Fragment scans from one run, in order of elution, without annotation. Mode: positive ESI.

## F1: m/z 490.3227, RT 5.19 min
major [50-100%]: m/z 430.3055,273.2047
moderate [10-50%]: m/z 490.3222,431.3085,412.2958,383.2711,255.1951,161.1224,133.0776,89.0545

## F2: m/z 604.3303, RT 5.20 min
major [50-100%]: m/z 133.0776,89.0545
moderate [10-50%]: m/z 177.1010,166.0774,146.0850,144.0679,124.0729,102.0614,80.0498,73.0244

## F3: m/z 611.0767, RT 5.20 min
major [50-100%]: m/z 133.0777,89.0545
moderate [10-50%]: m/z 177.1012,166.0786,146.0846,124.0729,102.0613,87.0387,80.0499,73.0244

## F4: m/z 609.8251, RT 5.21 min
major [50-100%]: m/z 133.0777,89.0544
moderate [10-50%]: m/z 177.1010,166.0768,146.0845,124.0729,102.0614,87.0393,80.0497,73.0244

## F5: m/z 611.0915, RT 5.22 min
major [50-100%]: m/z 133.0794,89.0557
moderate [10-50%]: m/z 177.1036,166.0793,146.0864,124.0746,102.0629,87.0403,80.0510,73.0253

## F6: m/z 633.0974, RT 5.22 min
major [50-100%]: m/z 133.0794,89.0556
moderate [10-50%]: m/z 177.1034,146.0865,144.0698,124.0746,102.0628,87.0400,80.0510,73.0254

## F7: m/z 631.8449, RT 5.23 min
major [50-100%]: m/z 133.0795,89.0557
moderate [10-50%]: m/z 177.1035,146.0866,144.0697,124.0747,102.0628,87.0403,80.0512,73.0254

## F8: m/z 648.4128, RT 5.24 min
major [50-100%]: m/z 177.1169,133.0896,89.0624
moderate [10-50%]: m/z 166.0945,146.0978,144.0809,124.0840,102.0706,87.0471,73.0309

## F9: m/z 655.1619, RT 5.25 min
major [50-100%]: m/z 133.0896,89.0624
moderate [10-50%]: m/z 177.1169,146.0977,144.0807,124.0840,102.0706,87.0468,80.0570,73.0309

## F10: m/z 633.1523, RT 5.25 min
major [50-100%]: m/z 133.0895,89.0624
moderate [10-50%]: m/z 177.1171,146.0974,144.0809,124.0838,102.0703,87.0469,80.0572,73.0312

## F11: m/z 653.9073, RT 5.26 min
major [50-100%]: m/z 133.0896,89.0624
moderate [10-50%]: m/z 177.1169,146.0979,144.0807,124.0841,102.0704,87.0464,80.0570,73.0309

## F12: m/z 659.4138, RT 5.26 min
major [50-100%]: m/z 177.1172,133.0894,89.0624
moderate [10-50%]: m/z 221.1441,166.0943,146.0978,144.0808,124.0839,102.0705,87.0467

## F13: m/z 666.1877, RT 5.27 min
major [50-100%]: m/z 133.0926,89.0645
moderate [10-50%]: m/z 177.1208,146.1010,144.0840,124.0869,102.0729,87.0488,80.0589,73.0326

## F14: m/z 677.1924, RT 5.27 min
major [50-100%]: m/z 133.0925,89.0644
moderate [10-50%]: m/z 177.1210,155.1066,146.1011,144.0842,124.0868,102.0728,87.0487,73.0326

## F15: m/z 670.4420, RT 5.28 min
major [50-100%]: m/z 177.1213,133.0925,89.0643
moderate [10-50%]: m/z 221.1494,166.0985,146.1012,144.0840,124.0868,102.0729,87.0488

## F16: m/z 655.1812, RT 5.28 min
major [50-100%]: m/z 133.0927,89.0643
moderate [10-50%]: m/z 177.1212,155.1066,146.1007,124.0867,102.0727,87.0490,80.0587,73.0322

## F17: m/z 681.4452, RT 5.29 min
major [50-100%]: m/z 177.1209,133.0925,89.0644
moderate [10-50%]: m/z 221.1492,166.0980,146.1010,144.0841,124.0868,102.0728,87.0489

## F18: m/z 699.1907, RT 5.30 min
major [50-100%]: m/z 133.0893,89.0622
moderate [10-50%]: m/z 177.1167,155.1030,146.0975,144.0805,124.0837,102.0703,87.0468,73.0307

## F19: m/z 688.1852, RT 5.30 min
major [50-100%]: m/z 133.0893,89.0621
moderate [10-50%]: m/z 177.1166,155.1029,146.0972,124.0839,102.0702,87.0465,80.0568,73.0309

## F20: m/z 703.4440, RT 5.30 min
major [50-100%]: m/z 177.1167,133.0893,89.0622
moderate [10-50%]: m/z 221.1439,166.0942,146.0976,144.0808,124.0838,102.0703,87.0463

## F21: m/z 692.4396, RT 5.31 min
major [50-100%]: m/z 133.0893,89.0623
moderate [10-50%]: m/z 221.1436,177.1167,155.1029,146.0973,144.0807,124.0837,102.0703,87.0466

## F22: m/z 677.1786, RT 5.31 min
major [50-100%]: m/z 177.1164,133.0894,89.0621
moderate [10-50%]: m/z 155.1028,146.0976,124.0839,102.0702,87.0469,80.0570,73.0308

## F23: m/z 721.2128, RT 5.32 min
major [50-100%]: m/z 133.0906,89.0631
moderate [10-50%]: m/z 177.1182,155.1043,146.0989,124.0849,102.0712,87.0474,80.0577,73.0313

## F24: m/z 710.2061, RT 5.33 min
major [50-100%]: m/z 133.0905,89.0631
moderate [10-50%]: m/z 177.1183,155.1047,146.0988,124.0849,102.0711,87.0476,80.0577,73.0315

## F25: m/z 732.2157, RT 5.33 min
major [50-100%]: m/z 133.0905,89.0631
moderate [10-50%]: m/z 221.1458,177.1182,155.1042,146.0989,124.0850,102.0711,87.0475,80.0576

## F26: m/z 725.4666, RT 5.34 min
major [50-100%]: m/z 177.1182,133.0905,89.0630
moderate [10-50%]: m/z 221.1459,155.1042,146.0987,144.0819,124.0848,102.0712,87.0473

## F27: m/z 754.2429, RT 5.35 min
major [50-100%]: m/z 133.0923,89.0643
moderate [10-50%]: m/z 221.1491,177.1207,155.1064,146.1009,124.0867,102.0727,87.0487
minor [0-10%]: m/z 73.0324

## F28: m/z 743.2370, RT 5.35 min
major [50-100%]: m/z 133.0923,89.0643
moderate [10-50%]: m/z 221.1491,177.1208,155.1065,146.1008,124.0866,102.0727,87.0487,80.0585

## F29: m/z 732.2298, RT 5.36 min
major [50-100%]: m/z 133.0924,89.0643
moderate [10-50%]: m/z 177.1206,155.1062,146.1008,124.0867,102.0726,87.0488,80.0587,73.0326

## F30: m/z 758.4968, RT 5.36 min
major [50-100%]: m/z 133.0924,89.0644
moderate [10-50%]: m/z 221.1488,177.1208,166.0982,146.1009,144.0838,124.0867,102.0725,87.0487

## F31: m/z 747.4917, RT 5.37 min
major [50-100%]: m/z 177.1206,133.0924,89.0644
moderate [10-50%]: m/z 221.1489,166.0984,146.1010,144.0840,124.0868,102.0727,87.0486

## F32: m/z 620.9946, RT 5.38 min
major [50-100%]: m/z 133.0897,89.0625
moderate [10-50%]: m/z 177.1171,146.0979,124.0842,102.0705,87.0468,80.0571,73.0309
minor [0-10%]: m/z 155.1034

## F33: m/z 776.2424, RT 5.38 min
major [50-100%]: m/z 133.0896,89.0624
moderate [10-50%]: m/z 221.1445,177.1172,155.1033,146.0978,124.0840,102.0705,87.0468,80.0572

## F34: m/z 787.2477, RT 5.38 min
major [50-100%]: m/z 133.0896,89.0624
moderate [10-50%]: m/z 221.1445,177.1170,155.1032,146.0978,124.0840,102.0705,87.0468
minor [0-10%]: m/z 73.0309

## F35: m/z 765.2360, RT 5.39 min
major [50-100%]: m/z 133.0896,89.0625
moderate [10-50%]: m/z 221.1447,177.1168,155.1033,146.0976,124.0840,102.0706,87.0465,73.0309

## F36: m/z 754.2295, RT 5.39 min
major [50-100%]: m/z 133.0895,89.0624
moderate [10-50%]: m/z 177.1169,155.1033,146.0977,124.0840,102.0704,87.0470
minor [0-10%]: m/z 221.1444,80.0570

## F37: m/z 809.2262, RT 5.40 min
major [50-100%]: m/z 133.0835,89.0584
moderate [10-50%]: m/z 221.1346,177.1090,155.0962,146.0910,124.0785,102.0658,87.0428
minor [0-10%]: m/z 80.0535

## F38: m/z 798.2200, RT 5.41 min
major [50-100%]: m/z 133.0836,89.0584
moderate [10-50%]: m/z 221.1343,177.1090,155.0960,146.0912,124.0784,102.0659,87.0427,80.0535

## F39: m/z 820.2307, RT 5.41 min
major [50-100%]: m/z 133.0835,89.0584
moderate [10-50%]: m/z 221.1345,177.1089,155.0962,146.0912,124.0783,102.0659,87.0428
minor [0-10%]: m/z 80.0533

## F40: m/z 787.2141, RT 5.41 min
major [50-100%]: m/z 133.0835,89.0583
moderate [10-50%]: m/z 221.1342,177.1091,155.0963,146.0910,124.0782,102.0657,87.0426
minor [0-10%]: m/z 80.0534

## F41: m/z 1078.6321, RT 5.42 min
major [50-100%]: m/z 177.1090,133.0834
moderate [10-50%]: m/z 221.1346,175.0933,155.0963,146.0910,124.0780,102.0659,89.0583,87.0426

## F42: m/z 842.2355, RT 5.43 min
major [50-100%]: m/z 133.0820,89.0573
moderate [10-50%]: m/z 221.1320,177.1069,155.0946,146.0893,124.0769,102.0646,87.0418
minor [0-10%]: m/z 168.1019

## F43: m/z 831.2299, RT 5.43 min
major [50-100%]: m/z 133.0820,89.0573
moderate [10-50%]: m/z 221.1319,177.1069,155.0945,146.0894,124.0770,102.0646,87.0417
minor [0-10%]: m/z 131.0663

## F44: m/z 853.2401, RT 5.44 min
major [50-100%]: m/z 177.1068,133.0820
moderate [10-50%]: m/z 221.1315,155.0945,146.0894,124.0771,102.0647,89.0574,87.0418
minor [0-10%]: m/z 168.1019

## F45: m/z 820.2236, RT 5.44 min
major [50-100%]: m/z 133.0818,89.0573
moderate [10-50%]: m/z 221.1318,177.1068,155.0942,146.0894,124.0770,102.0646,87.0415
minor [0-10%]: m/z 80.0524

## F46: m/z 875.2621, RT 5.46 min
major [50-100%]: m/z 177.1085,133.0832,89.0582
moderate [10-50%]: m/z 221.1336,155.0958,146.0907,124.0781,102.0657,87.0427
minor [0-10%]: m/z 168.1036

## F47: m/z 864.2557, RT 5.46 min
major [50-100%]: m/z 133.0831
moderate [10-50%]: m/z 221.1337,177.1084,155.0956,146.0907,124.0780,102.0656,89.0581,87.0425
minor [0-10%]: m/z 131.0675

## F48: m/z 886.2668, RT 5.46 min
major [50-100%]: m/z 177.1085,133.0830,89.0580
moderate [10-50%]: m/z 221.1337,155.0959,146.0907,124.0781,102.0656,87.0425
minor [0-10%]: m/z 168.1035

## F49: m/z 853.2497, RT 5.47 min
major [50-100%]: m/z 133.0830,89.0581
moderate [10-50%]: m/z 221.1340,177.1084,155.0960,146.0905,124.0780,102.0654,87.0424
minor [0-10%]: m/z 73.0275

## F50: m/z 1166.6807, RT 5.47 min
major [50-100%]: m/z 177.1084,133.0831
moderate [10-50%]: m/z 221.1335,175.0924,146.0904,131.0672,124.0782,89.0581,87.0426
minor [0-10%]: m/z 102.0656

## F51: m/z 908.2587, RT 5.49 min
major [50-100%]: m/z 177.1040,133.0798
moderate [10-50%]: m/z 221.1283,155.0919,146.0870,124.0750,102.0631,89.0558,87.0405
minor [0-10%]: m/z 144.0704

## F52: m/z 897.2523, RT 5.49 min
major [50-100%]: m/z 177.1040,133.0797,89.0558
moderate [10-50%]: m/z 221.1281,155.0920,146.0871,124.0748,102.0631,87.0403
minor [0-10%]: m/z 166.0821

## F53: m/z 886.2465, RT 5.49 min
major [50-100%]: m/z 177.1038,133.0798,89.0559
moderate [10-50%]: m/z 221.1286,155.0917,146.0873,124.0750,117.0851,102.0630,87.0402

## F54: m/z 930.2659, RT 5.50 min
major [50-100%]: m/z 177.1040,133.0799
moderate [10-50%]: m/z 221.1281,166.0823,155.0920,146.0873,124.0748,102.0630,89.0559,87.0403

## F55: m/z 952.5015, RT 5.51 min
major [50-100%]: m/z 177.0985,133.0756,89.0532
moderate [10-50%]: m/z 221.1210,166.0772,146.0823,144.0656,124.0710,102.0600,87.0375

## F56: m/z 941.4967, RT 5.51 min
major [50-100%]: m/z 177.0984,133.0755
moderate [10-50%]: m/z 221.1211,166.0771,146.0824,144.0657,124.0710,102.0599,89.0531,87.0375

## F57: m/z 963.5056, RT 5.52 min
major [50-100%]: m/z 177.0985,133.0757
moderate [10-50%]: m/z 221.1210,166.0771,146.0826,144.0657,124.0711,102.0599,89.0531,87.0377

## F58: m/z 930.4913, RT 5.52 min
major [50-100%]: m/z 177.0986,133.0756
moderate [10-50%]: m/z 221.1209,166.0769,146.0820,144.0662,124.0710,102.0598,89.0530,87.0376

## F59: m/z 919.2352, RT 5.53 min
major [50-100%]: m/z 177.0983,133.0755
moderate [10-50%]: m/z 221.1209,166.0776,146.0826,144.0656,124.0709,102.0596,89.0529,87.0376

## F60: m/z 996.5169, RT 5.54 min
major [50-100%]: m/z 177.0979,133.0750,89.0527
moderate [10-50%]: m/z 221.1205,188.0879,166.0764,146.0820,144.0650,124.0702,102.0592

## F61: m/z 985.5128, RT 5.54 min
major [50-100%]: m/z 177.0978,133.0751,89.0527
moderate [10-50%]: m/z 221.1210,188.0881,166.0764,146.0820,144.0654,124.0706,102.0593

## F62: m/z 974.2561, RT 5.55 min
major [50-100%]: m/z 177.0976,133.0749
moderate [10-50%]: m/z 221.1198,188.0879,166.0765,146.0820,144.0651,124.0703,102.0596,89.0527

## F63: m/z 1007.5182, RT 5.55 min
major [50-100%]: m/z 177.0975,133.0749,89.0528
moderate [10-50%]: m/z 221.1193,188.0881,166.0767,146.0817,144.0649,124.0703,102.0591

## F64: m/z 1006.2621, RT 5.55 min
major [50-100%]: m/z 177.0976,133.0748,89.0527
moderate [10-50%]: m/z 221.1201,188.0872,166.0764,146.0818,144.0651,124.0704,87.0375

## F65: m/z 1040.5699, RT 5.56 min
major [50-100%]: m/z 177.1042,133.0800,89.0558
moderate [10-50%]: m/z 221.1272,188.0946,166.0826,146.0871,144.0705,124.0749,87.0404

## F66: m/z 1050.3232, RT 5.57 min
major [50-100%]: m/z 177.1041,133.0798
moderate [10-50%]: m/z 221.1285,210.1071,188.0951,166.0831,144.0706,124.0751,89.0559,87.0401

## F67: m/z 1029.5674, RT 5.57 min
major [50-100%]: m/z 177.1043,133.0798,89.0560
moderate [10-50%]: m/z 221.1281,188.0944,166.0826,146.0866,144.0700,124.0752,102.0629

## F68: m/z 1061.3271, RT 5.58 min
major [50-100%]: m/z 177.1042,133.0802
moderate [10-50%]: m/z 221.1277,188.0942,166.0822,146.0870,144.0704,124.0754,102.0632,89.0558

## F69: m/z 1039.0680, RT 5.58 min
major [50-100%]: m/z 177.1034,133.0800
moderate [10-50%]: m/z 221.1272,210.1073,188.0941,166.0820,144.0700,124.0749,89.0558,87.0402

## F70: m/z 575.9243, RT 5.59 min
major [50-100%]: m/z 133.0870,89.0605
moderate [10-50%]: m/z 177.1133,146.0948,144.0778,124.0818,102.0682,87.0449,80.0555,73.0295

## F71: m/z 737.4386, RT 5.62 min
major [50-100%]: m/z 177.1122,133.0864,89.0605
moderate [10-50%]: m/z 221.1394,166.0904,146.0940,144.0771,124.0813,102.0680,87.0447

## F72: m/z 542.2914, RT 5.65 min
major [50-100%]: m/z 162.1125
moderate [10-50%]: m/z 483.2154,133.0857,89.0598
minor [0-10%]: m/z 381.1878,339.1760,177.1126,163.1153,87.0452,73.0284

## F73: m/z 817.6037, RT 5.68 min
major [50-100%]: m/z 373.2834,355.2725
moderate [10-50%]: m/z 374.2867,356.2758
minor [0-10%]: m/z 337.2616

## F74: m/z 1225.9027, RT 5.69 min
major [50-100%]: m/z 373.2834,355.2725
moderate [10-50%]: m/z 818.6064,817.6029,374.2868,356.2756
minor [0-10%]: m/z 799.5920,391.2945

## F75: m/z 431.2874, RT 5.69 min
major [50-100%]: m/z 431.2875
moderate [10-50%]: m/z 355.2724
minor [0-10%]: m/z 429.2428,412.2325,411.2328,393.2211,357.2780,356.2748,121.1039,85.0310

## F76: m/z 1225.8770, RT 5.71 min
major [50-100%]: m/z 373.2754,355.2652
moderate [10-50%]: m/z 817.5870,374.2797,356.2683
minor [0-10%]: m/z 818.5897,799.5750,391.2872,375.2828

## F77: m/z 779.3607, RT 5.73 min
major [50-100%]: m/z 489.2035,366.1378
moderate [10-50%]: m/z 490.2070,367.1398,365.1306
minor [0-10%]: m/z 491.2105,89.0582

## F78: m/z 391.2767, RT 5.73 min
major [50-100%]: m/z 366.1357,355.2562,166.0826
moderate [10-50%]: m/z 365.1290,213.1606,199.1429,161.1283,159.1118,147.1121,145.0985

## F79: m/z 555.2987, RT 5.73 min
major [50-100%]: m/z 555.2986
moderate [10-50%]: m/z 357.2720,333.1990,177.1083,144.1003,133.0840,130.0839,89.0574,85.0274
minor [0-10%]: m/z 183.0596

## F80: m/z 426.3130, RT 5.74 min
major [50-100%]: m/z 355.2561
moderate [10-50%]: m/z 373.2662,356.2608,213.1606
minor [0-10%]: m/z 337.2464,245.1475,159.1139,145.0978,133.1000,123.0773

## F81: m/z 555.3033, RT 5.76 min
major [50-100%]: m/z 555.3062,357.2744,177.1091,133.0844,89.0591
moderate [10-50%]: m/z 251.1231,181.0821,124.0791,123.0779,123.0406

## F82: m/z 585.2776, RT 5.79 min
major [50-100%]: m/z 585.2761,297.1263,133.0863,89.0600
moderate [10-50%]: m/z 583.2585,299.1406,177.1122,124.0816,123.0424,102.0684

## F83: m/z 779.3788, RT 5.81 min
major [50-100%]: m/z 489.2142,366.1462
moderate [10-50%]: m/z 490.2180,367.1490,365.1392
minor [0-10%]: m/z 491.2220,177.1127,133.0863

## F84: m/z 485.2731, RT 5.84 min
major [50-100%]: m/z 162.1140
moderate [10-50%]: m/z 426.1983,163.1167
minor [0-10%]: m/z 427.2041,324.1649

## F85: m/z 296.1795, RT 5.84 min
major [50-100%]: m/z 105.0709,85.0293
moderate [10-50%]: m/z 162.1137,144.1033,131.0865,123.0808,119.0854,107.0875,91.0558,81.0704

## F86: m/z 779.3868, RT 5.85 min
major [50-100%]: m/z 489.2180,366.1493
moderate [10-50%]: m/z 490.2210,367.1513,365.1407
minor [0-10%]: m/z 491.2238,177.1128,133.0867

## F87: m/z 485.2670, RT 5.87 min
major [50-100%]: m/z 162.1118
moderate [10-50%]: m/z 426.1958,123.0414
minor [0-10%]: m/z 237.1073,223.0955,209.0781,197.0788,195.0980,181.0819,163.1170

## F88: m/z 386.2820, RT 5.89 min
major [50-100%]: m/z 386.2810,109.0988,95.0839
moderate [10-50%]: m/z 183.1695,165.1597,144.0988,123.1137,81.0684
minor [0-10%]: m/z 85.0272,67.0528

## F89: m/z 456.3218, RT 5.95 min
major [50-100%]: m/z 456.3224
moderate [10-50%]: m/z 379.2395,277.2103,209.0723,181.0789,144.0979,121.0980,109.0988,93.0684,85.0258

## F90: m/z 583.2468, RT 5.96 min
major [50-100%]: m/z 583.2430,343.1213
moderate [10-50%]: m/z 568.2184,495.1901,344.1270,251.1121
minor [0-10%]: m/z 565.2324,209.0728,133.0825,89.0581

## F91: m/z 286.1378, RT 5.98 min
major [50-100%]: m/z 201.0500
moderate [10-50%]: m/z 286.1374,171.0402,143.0457,135.0408,115.0516
minor [0-10%]: m/z 202.0532,173.0556,159.0412

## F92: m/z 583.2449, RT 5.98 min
major [50-100%]: m/z 583.2439
moderate [10-50%]: m/z 581.3210,495.1972,343.1230,297.1264,251.1104,209.0749,197.0740,123.0775,123.0400

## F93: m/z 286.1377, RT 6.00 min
major [50-100%]: m/z 201.0504
moderate [10-50%]: m/z 286.1371,202.0536,171.0406,143.0460,135.0410,115.0517
minor [0-10%]: m/z 173.0564,159.0406,136.0450

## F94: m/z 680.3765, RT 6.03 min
major [50-100%]: m/z 162.1088
moderate [10-50%]: m/z 680.3799,228.9637,209.0740
minor [0-10%]: m/z 621.2998,197.0737,181.0800,133.0838,123.0383,89.0575

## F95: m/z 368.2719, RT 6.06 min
major [50-100%]: m/z 368.2727,85.0272
moderate [10-50%]: m/z 189.1590,161.1282,144.0975,133.0982,123.0782,109.0989,95.0839
minor [0-10%]: m/z 119.0822

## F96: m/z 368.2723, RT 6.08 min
major [50-100%]: m/z 85.0271
moderate [10-50%]: m/z 368.2719,209.0733,189.1615,157.0137,144.0990,123.0767,123.0394,119.0827,81.0680

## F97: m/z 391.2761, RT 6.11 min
major [50-100%]: m/z 309.2523,145.0978
moderate [10-50%]: m/z 355.2560,337.2448,310.2553,215.1758,213.1605,199.1445,149.1291,147.1136

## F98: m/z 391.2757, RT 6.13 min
major [50-100%]: m/z 355.2558,309.2502,145.0974
moderate [10-50%]: m/z 337.2452,310.2544,215.1743,201.1591,199.1443,149.1293,147.1127

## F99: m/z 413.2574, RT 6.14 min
major [50-100%]: m/z 413.2565
moderate [10-50%]: m/z 411.2285,255.1143,223.0870,209.0735,163.1455,123.0782,95.0829
minor [0-10%]: m/z 267.1149,123.0407

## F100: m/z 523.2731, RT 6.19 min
major [50-100%]: m/z 464.2008
moderate [10-50%]: m/z 465.2040,380.1823,362.1702
minor [0-10%]: m/z 523.2740,466.2010,228.0271,171.1157,162.1103,85.0272

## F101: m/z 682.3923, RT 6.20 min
major [50-100%]: m/z 162.1088
moderate [10-50%]: m/z 682.3918,623.3203,320.1088
minor [0-10%]: m/z 624.3230,499.2486,498.2415,398.2236,397.2164,163.1125

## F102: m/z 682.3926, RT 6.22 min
major [50-100%]: m/z 162.1090
moderate [10-50%]: m/z 682.3920,623.3237
minor [0-10%]: m/z 624.3193,499.2480,437.1850,398.2231,397.2136,320.1063,163.1126

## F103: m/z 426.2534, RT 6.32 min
major [50-100%]: m/z 285.2365
moderate [10-50%]: m/z 286.2400,254.2432
minor [0-10%]: m/z 209.0744,197.0737,147.1143,133.0985,123.0772,123.0390,109.0978

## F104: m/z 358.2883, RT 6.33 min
major [50-100%]: m/z 161.1301,147.1136,133.0988,119.0837,85.0267
moderate [10-50%]: m/z 215.1740,175.1458,135.1149,121.0997,107.0838

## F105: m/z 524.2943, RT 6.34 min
major [50-100%]: m/z 151.0722
moderate [10-50%]: m/z 191.1026,177.0869
minor [0-10%]: m/z 403.2730,385.2657,223.0919,205.1174,152.0760,123.0793,123.0388

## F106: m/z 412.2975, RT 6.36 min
major [50-100%]: m/z 412.2983
moderate [10-50%]: m/z 357.2740,215.1764,191.1764,161.1311,144.0993,135.1142,121.0988,109.0994,107.0837

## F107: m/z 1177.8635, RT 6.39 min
major [50-100%]: m/z 357.2720
moderate [10-50%]: m/z 375.2802,358.2762,155.0665
minor [0-10%]: m/z 339.2634,213.1067,205.1008,173.0773,141.0515

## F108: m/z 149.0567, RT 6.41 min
major [50-100%]: m/z 105.0321
moderate [10-50%]: m/z 149.0572,95.0470,77.0372
minor [0-10%]: m/z 106.0340

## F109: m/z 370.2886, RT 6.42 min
major [50-100%]: m/z 370.2881,85.0269
moderate [10-50%]: m/z 191.1758,149.0580,144.0980,135.1134,123.0794,121.0979,109.0985,105.0318

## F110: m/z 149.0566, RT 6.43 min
major [50-100%]: m/z 105.0321
moderate [10-50%]: m/z 149.0565,95.0477,77.0375
minor [0-10%]: m/z 106.0357,78.0407

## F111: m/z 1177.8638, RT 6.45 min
major [50-100%]: m/z 357.2726
moderate [10-50%]: m/z 375.2827,358.2755
minor [0-10%]: m/z 786.5804,785.5754,339.2627

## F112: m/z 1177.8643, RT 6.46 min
major [50-100%]: m/z 357.2723
moderate [10-50%]: m/z 785.5757,375.2812,358.2758,155.0667
minor [0-10%]: m/z 339.2613,213.1074

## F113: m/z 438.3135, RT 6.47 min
major [50-100%]: m/z 438.3133
moderate [10-50%]: m/z 435.2668,299.2542,161.1286,135.1147,133.0974,123.0380,109.0986,105.0666,95.0838

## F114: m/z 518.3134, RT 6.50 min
major [50-100%]: m/z 184.0693
moderate [10-50%]: m/z 518.3129,181.0812,123.0394,113.0562,104.1047
minor [0-10%]: m/z 337.0959,197.0748,179.0663,97.0626

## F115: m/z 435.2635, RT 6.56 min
major [50-100%]: m/z 435.2669
moderate [10-50%]: m/z 433.2830,397.3049,375.2433,299.2523,209.0736,133.0990,131.0661,97.0644,95.0846

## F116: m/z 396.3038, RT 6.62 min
major [50-100%]: m/z 396.3036,85.0269
moderate [10-50%]: m/z 209.0733,155.0673,147.1140,144.0971,135.1127,123.0793,109.0994,95.0828

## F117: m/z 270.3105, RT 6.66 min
major [50-100%]: m/z 270.3109
moderate [10-50%]: m/z 186.2183
minor [0-10%]: m/z 187.2209,184.2033,157.0153,130.9980,123.0790,119.0828,109.0987,102.1266

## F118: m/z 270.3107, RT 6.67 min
major [50-100%]: m/z 270.3107
moderate [10-50%]: m/z 186.2183
minor [0-10%]: m/z 187.2209,184.2035,139.0024,133.1004,111.0769,111.0403,109.0632,102.1256

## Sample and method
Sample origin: Homo sapiens
Mass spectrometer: maXis
Extract: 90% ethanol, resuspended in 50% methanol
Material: feces (swab extract)
Method: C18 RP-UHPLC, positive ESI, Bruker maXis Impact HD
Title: feeding study
